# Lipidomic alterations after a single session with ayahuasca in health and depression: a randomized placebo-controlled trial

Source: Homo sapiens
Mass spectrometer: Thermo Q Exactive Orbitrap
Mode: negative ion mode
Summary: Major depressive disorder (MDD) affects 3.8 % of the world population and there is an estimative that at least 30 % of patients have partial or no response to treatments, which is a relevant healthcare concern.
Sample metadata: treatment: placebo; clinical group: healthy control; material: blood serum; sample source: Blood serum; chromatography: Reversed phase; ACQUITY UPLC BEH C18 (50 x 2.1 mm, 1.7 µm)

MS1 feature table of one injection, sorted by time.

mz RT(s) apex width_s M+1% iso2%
141.0615 217 1.2e5 25 - -
444.8636 217 1.1e5 81 - -
550.8399 217 7.9e4 7 - -
217.0894 218 1.8e5 13 - -
146.9598 218 1.3e5 25 - -
148.9701 219 2.8e5 207 - -
271.2281 220 9.3e4 40 - -
424.8560 220 1.4e5 50 - -
336.8937 220 1.4e5 46 - -
359.1711 220 1.0e5 8 - -
329.1605 220 7.9e4 7 - -
414.8727 221 8.2e4 82 - -
111.0200 221 7.4e4 15 - -
332.8838 222 8.9e4 28 - -
357.1920 222 8.3e4 11 - -
131.0826 223 8.1e4 19 - -
295.9202 223 2.0e5 106 - -
236.9531 223 1.4e5 30 - -
339.2902 223 8.1e4 46 - -
224.0231 223 7.4e4 16 - -
346.8786 224 4.3e5 151 - -
385.9705 224 1.7e5 117 - -
123.9020 225 2.7e5 135 - -
216.9185 225 1.5e5 15 - -
140.9863 225 1.2e5 101 - -
243.1601 225 8.6e4 92 - -
543.2981 226 3.8e5 6 34 -
217.0865 226 1.4e5 6 - -
451.8752 226 1.3e5 66 - -
318.0368 226 8.6e4 11 - -
165.0408 226 8.6e4 9 - -
387.2023 226 7.3e4 10 - -
426.8527 226 7.3e4 9 - -
231.0872 228 7.7e4 7 - -
435.8609 228 9.7e4 60 - -
418.9128 228 9.0e4 12 - -
448.8461 230 8.8e4 40 - -
142.9097 230 8.6e4 47 - -
173.1043 231 2.1e5 32 - -
358.9515 231 7.6e4 10 - -
167.0712 231 7.4e4 4 - -
190.8946 231 1.4e5 106 - -
209.9341 232 2.1e5 132 - -
217.0889 232 1.4e5 12 - -
345.1554 232 7.8e4 61 - -
141.0112 234 2.5e5 20 - -
239.1287 234 1.0e5 56 - -
125.9000 234 9.5e4 20 - -
413.2220 234 4.6e5 7 28 -
397.2443 234 1.5e5 7 - -
429.1979 234 1.1e5 6 - -
305.2486 234 8.6e4 7 - -
285.2073 234 7.5e4 26 - -
495.2253 235 1.1e5 7 - -
419.2394 235 1.0e5 7 - -
571.2110 235 8.4e4 4 - -
393.2677 236 1.0e5 7 - -
217.0908 236 8.2e4 3 - -
334.9927 236 8.0e4 32 - -
157.9941 236 7.4e4 45 - -
140.9718 237 1.2e5 7 - -
494.8279 237 8.7e4 82 - -
257.1030 237 8.1e4 58 - -
249.1495 237 8.1e4 10 - -
171.0664 238 9.3e4 5 - -
353.9291 238 7.9e4 13 - -
183.0046 238 7.4e4 14 - -
276.9314 239 7.8e4 19 - -
318.0367 239 7.3e4 12 - -
146.9598 239 1.4e5 12 - -
512.8384 239 9.3e4 43 - -
129.0194 239 8.9e4 116 - -
217.0173 241 1.2e5 28 - -
331.1763 241 7.7e4 18 - -
141.0113 242 2.5e5 23 - -
517.0034 242 9.0e4 18 - -
169.0171 242 8.5e4 13 - -
146.9720 243 1.5e5 204 - -
125.9000 245 1.0e5 10 - -
217.0219 245 7.5e4 7 - -
136.9360 247 7.3e4 10 - -
271.1188 248 9.7e4 16 - -
175.0975 248 9.3e4 77 - -
316.9248 249 1.0e5 78 - -
474.8538 250 1.1e5 67 - -
600.3301 250 9.7e4 6 - -
303.1449 250 7.5e4 48 - -
283.1916 250 7.4e4 17 - -
293.9455 251 8.9e4 62 - -
347.1711 251 7.7e4 3 - -
111.0200 251 7.5e4 26 - -
146.9598 252 1.3e5 14 - -
216.9887 252 1.2e5 19 - -
431.2285 253 8.3e4 5 - -
249.1496 253 8.0e4 20 - -
125.9000 254 1.2e5 30 - -
217.0900 254 1.1e5 16 - -
318.0367 255 9.3e4 64 - -
418.9130 258 8.9e4 24 - -
127.9966 258 8.3e4 8 - -
155.1077 259 9.9e4 38 - -
171.0663 259 8.6e4 15 - -
178.0443 259 7.4e4 8 - -
145.0982 260 1.6e5 41 - -
216.9888 260 1.1e5 7 - -
572.8048 260 9.7e4 54 - -
270.8986 261 1.3e5 34 - -
141.0624 261 1.2e5 16 - -
375.1660 261 8.9e4 34 - -
307.9930 261 2.5e5 131 - -
298.2466 261 8.1e4 18 - -
172.1060 261 7.9e4 8 - -
165.0408 261 7.4e4 31 - -
331.2643 262 3.2e5 7 20 -
216.9179 262 1.3e5 22 - -
355.0107 262 1.1e5 23 - -
380.0327 263 2.9e5 56 28 -
521.2393 263 1.8e5 9 - -
327.2538 263 9.4e4 12 - -
490.2502 263 8.4e4 11 - -
223.7982 263 8.4e4 10 - -
168.0302 263 8.0e4 98 - -
127.0764 263 7.9e4 33 - -
231.0873 263 7.7e4 33 - -
254.9067 263 7.7e4 11 - -
358.9516 263 7.3e4 15 - -
419.2835 264 1.6e5 7 - -
445.2553 264 1.3e5 7 - -
687.5419 264 1.2e5 7 - -
237.9505 264 1.1e5 31 - -
449.2759 264 1.1e5 6 - -
423.2604 264 9.9e4 10 - -
145.0870 264 9.1e4 109 - -
331.1763 264 7.6e4 23 - -
452.2783 264 2.4e5 7 - -
455.2137 264 1.5e5 6 - -
349.2360 264 1.2e5 4 - -
343.1760 264 8.8e4 21 - -
116.0798 264 7.7e4 20 - -
259.1188 265 7.5e4 48 - -
490.8731 266 9.6e4 29 - -
290.9058 266 7.6e4 42 - -
141.0112 267 2.8e5 19 - -
141.0243 267 1.2e5 289 - -
300.0807 268 9.5e4 27 - -
189.0073 270 8.3e4 10 - -
512.8385 270 8.0e4 40 - -
153.0921 270 7.6e4 15 - -
412.9502 271 9.7e4 32 - -
358.9482 271 7.9e4 13 - -
186.1135 272 8.8e4 36 - -
229.1443 272 7.3e4 26 - -
139.0071 272 8.2e4 22 - -
405.2674 272 7.8e4 3 - -
361.1868 273 8.2e4 29 - -
141.0111 274 2.9e5 19 - -
225.1133 275 1.0e5 20 - -
376.9437 275 7.4e4 7 - -
270.2522 275 1.9e5 12 - -
520.2818 275 7.5e4 4 - -
478.2938 277 1.2e5 7 - -
457.9983 277 8.6e4 10 - -
189.9795 277 7.8e4 12 - -
253.1444 278 8.9e4 71 - -
274.9622 278 7.8e4 60 - -
118.0411 280 1.1e5 40 - -
231.9434 280 7.7e4 13 - -
216.9888 280 1.2e5 33 - -
221.0666 280 8.0e4 5 - -
375.2753 281 1.2e5 5 - -
251.1482 281 8.6e4 30 - -
357.1919 281 7.6e4 24 - -
564.3439 282 1.7e5 5 - -
140.9734 283 1.1e5 7 - -
465.3419 283 9.6e4 5 - -
285.2072 284 8.2e4 38 - -
387.2027 285 8.0e4 36 - -
307.2643 286 3.7e5 6 25 -
431.2283 286 7.9e4 27 - -
465.2732 286 8.9e4 6 - -
602.3466 287 2.3e5 8 31 -
217.0859 287 9.3e4 4 - -
375.1661 287 7.6e4 9 - -
149.0094 287 7.4e4 24 - -
816.5764 288 1.9e5 71 - -
283.1916 288 8.1e4 15 - -
140.9721 289 1.3e5 35 - -
526.3148 289 1.2e5 8 - -
483.2628 289 7.8e4 9 - -
249.1496 289 7.4e4 20 - -
141.0113 290 2.6e5 16 - -
146.9598 290 1.4e5 31 - -
496.3128 290 1.0e5 5 - -
165.0408 290 9.0e4 52 - -
224.0232 290 8.9e4 128 - -
217.1081 290 8.7e4 108 - -
168.0302 291 9.7e4 38 - -
626.3459 293 2.2e5 7 32 -
410.1622 293 9.0e4 10 - -
255.1239 293 8.1e4 40 - -
142.0121 295 1.1e5 54 - -
547.3116 296 8.2e4 18 - -
624.2363 296 7.5e4 23 - -
136.8629 297 7.3e4 9 - -
225.1494 297 8.9e4 29 - -
216.9189 298 1.4e5 26 - -
361.0119 299 8.4e4 26 - -
403.1969 299 8.2e4 13 - -
173.0455 299 7.4e4 21 - -
146.9597 300 1.4e5 6 - -
572.8049 300 9.8e4 14 - -
359.1711 300 9.8e4 92 - -
175.0975 300 8.7e4 21 - -
332.8837 300 8.0e4 12 - -
140.9735 300 1.1e5 10 - -
391.3159 300 9.2e4 38 - -
142.9097 301 8.7e4 27 - -
428.9149 302 7.8e4 29 - -
116.0798 302 7.7e4 13 - -
197.9631 303 1.8e5 57 - -
391.3055 304 7.5e4 4 - -
490.8729 305 8.1e4 27 - -
172.1061 305 7.6e4 21 - -
141.0112 305 2.7e5 38 - -
248.0800 305 1.4e5 57 - -
146.9599 305 1.4e5 21 - -
371.1705 305 8.3e4 22 - -
141.0623 306 1.2e5 20 - -
140.9128 307 1.1e5 38 - -
552.3307 308 2.9e5 10 34 -
578.3461 308 2.4e5 7 40 -
161.0455 308 7.4e4 13 - -
230.0280 310 1.0e5 56 - -
588.3313 310 7.3e4 4 - -
684.3497 311 1.2e5 7 - -
817.5790 311 1.0e5 53 - -
375.2752 312 1.8e5 6 - -
216.9174 312 1.4e5 11 - -
681.2962 313 2.0e5 6 43 -
671.2677 313 2.0e5 4 38 -
213.0769 313 9.1e4 3 - -
698.2864 314 1.3e5 6 - -
465.2797 314 9.0e4 21 - -
205.1598 314 7.5e4 11 - -
233.9786 315 1.0e5 15 - -
209.0044 315 9.7e4 101 - -
470.2606 318 1.1e5 55 - -
418.9129 318 9.3e4 58 - -
217.1081 318 7.5e4 4 - -
300.0811 319 8.9e4 25 - -
465.3420 320 1.2e5 9 - -
377.1818 320 9.6e4 4 - -
448.8465 320 7.4e4 7 - -
146.9597 321 1.3e5 6 - -
255.9606 321 7.8e4 31 - -
567.2248 322 1.1e5 20 - -
624.2362 322 9.3e4 21 - -
216.9889 322 1.4e5 25 - -
219.9991 323 9.9e4 25 - -
253.1444 323 9.4e4 21 - -
407.2654 324 9.7e4 4 - -
540.3212 325 5.0e5 9 - -
491.2444 325 3.1e5 12 35 -
490.2499 325 2.6e5 9 - -
217.1081 325 9.9e4 18 - -
171.0663 325 9.4e4 25 - -
336.9520 325 8.3e4 94 - -
116.9285 325 8.1e4 26 - -
249.1496 325 7.4e4 13 - -
591.2795 325 3.2e5 5 - -
445.2570 325 2.5e5 7 - -
513.3024 325 2.3e5 8 54 -
496.3132 325 1.9e5 9 - -
465.2729 325 1.6e5 39 - -
282.9712 325 1.3e5 15 - -
304.9643 325 1.1e5 17 - -
243.1601 325 1.1e5 35 - -
215.1652 325 1.1e5 5 - -
122.0328 325 1.0e5 15 - -
194.9281 325 8.4e4 14 - -
116.0798 325 7.4e4 23 - -
118.9182 325 7.4e4 4 - -
389.4961 326 3.0e5 6 - -
392.2655 326 2.5e5 7 - -
389.0790 326 1.9e5 7 - -
267.2331 326 1.5e5 32 - -
217.0880 326 1.5e5 52 - -
339.2904 326 1.3e5 16 - -
510.3288 326 1.3e5 7 - -
139.0070 326 1.3e5 7 - -
141.0611 326 1.3e5 41 - -
393.2684 326 1.2e5 7 - -
300.2622 326 1.2e5 7 - -
415.2337 326 1.1e5 35 - -
283.1916 326 9.8e4 6 - -
259.1188 326 9.1e4 30 - -
399.2033 326 7.8e4 7 - -
280.9741 327 4.0e5 12 - -
390.3144 327 3.5e5 4 - -
355.0108 327 3.3e5 7 - -
389.0908 327 2.2e5 5 - -
585.5099 327 1.8e5 4 - -
337.2362 327 1.7e5 26 - -
245.9969 327 1.7e5 26 - -
547.3109 327 1.6e5 8 - -
318.0368 327 1.6e5 12 - -
157.0505 327 1.3e5 10 - -
301.1657 327 1.2e5 8 - -
357.1923 327 1.1e5 10 - -
401.2178 327 1.1e5 15 - -
387.2026 327 1.0e5 20 - -
285.1344 327 9.7e4 7 - -
403.1972 327 9.6e4 18 - -
246.9943 327 9.5e4 27 - -
175.0975 327 9.4e4 18 - -
479.3230 327 8.9e4 5 - -
378.9850 327 8.7e4 52 - -
188.9719 327 8.7e4 11 - -
359.2077 327 8.6e4 5 - -
294.1795 327 8.6e4 7 - -
213.1135 327 8.3e4 21 - -
419.2287 327 7.4e4 6 - -
343.2124 327 7.4e4 7 - -
618.2985 328 3.5e5 7 44 20
541.3230 328 1.6e5 9 - -
163.0400 328 1.3e5 21 - -
592.2814 328 1.3e5 7 - -
327.1808 328 1.2e5 12 - -
273.1344 328 1.2e5 13 - -
183.0047 328 1.2e5 4 - -
100.9336 328 1.1e5 8 - -
661.5264 328 1.1e5 7 - -
229.1079 328 1.0e5 35 - -
221.0666 328 8.8e4 30 - -
345.1557 328 8.5e4 8 - -
169.0170 328 8.3e4 15 - -
467.2862 328 2.7e5 76 - -
141.0120 328 2.6e5 20 - -
471.2813 328 2.5e5 9 - -
216.9196 328 1.4e5 12 - -
185.0277 328 1.3e5 12 - -
216.9873 328 1.3e5 4 - -
140.9732 328 1.3e5 5 - -
280.2364 328 1.2e5 13 - -
453.2889 328 1.2e5 8 - -
259.1552 328 1.2e5 7 - -
329.1605 328 1.0e5 79 - -
431.2288 328 1.0e5 27 - -
425.0535 328 9.8e4 6 - -
275.0262 328 9.5e4 24 - -
303.1450 328 8.3e4 15 - -
149.0607 328 8.0e4 99 - -
285.2073 328 7.6e4 26 - -
193.0870 328 7.6e4 7 - -
257.1031 328 7.5e4 70 - -
402.9970 328 7.3e4 5 - -
520.2813 329 2.7e5 9 - -
354.0135 329 1.8e5 6 - -
531.2840 329 1.6e5 9 - -
236.9531 329 1.3e5 86 - -
140.9719 329 1.2e5 43 - -
169.1234 329 9.3e4 11 - -
412.9503 329 8.4e4 29 - -
115.9207 330 3.9e5 16 - -
572.8044 330 7.5e4 23 - -
217.0171 331 1.5e5 8 - -
341.1963 331 9.4e4 18 - -
274.9621 331 8.9e4 18 - -
221.9993 331 8.9e4 113 - -
366.8858 332 2.3e5 119 - -
442.9797 332 1.2e5 127 - -
230.0280 333 8.1e4 18 - -
300.0809 333 8.0e4 12 - -
125.9001 333 7.9e4 15 - -
214.1895 333 8.0e4 8 - -
146.9597 334 1.1e5 7 - -
155.1077 334 9.7e4 49 - -
361.0120 334 9.4e4 116 - -
564.3306 335 8.9e4 9 - -
237.9505 335 8.9e4 54 - -
218.9633 336 7.5e4 21 - -
256.9194 336 1.1e5 49 - -
435.8614 336 8.0e4 8 - -
233.9786 336 7.4e4 20 - -
141.0112 337 2.5e5 9 - -
146.9598 337 1.3e5 9 - -
145.0982 337 8.7e4 25 - -
225.1133 337 8.2e4 35 - -
628.3621 337 8.1e4 8 - -
465.2798 338 1.2e5 9 - -
418.9131 338 8.1e4 22 - -
431.2282 338 7.6e4 12 - -
660.3493 339 1.5e5 8 39 -
194.9280 339 1.1e5 33 - -
361.1868 339 7.4e4 12 - -
215.1652 339 7.4e4 18 - -
597.2177 339 8.0e4 25 - -
111.0200 339 8.0e4 12 - -
216.9198 340 1.2e5 6 - -
433.9552 340 9.6e4 29 - -
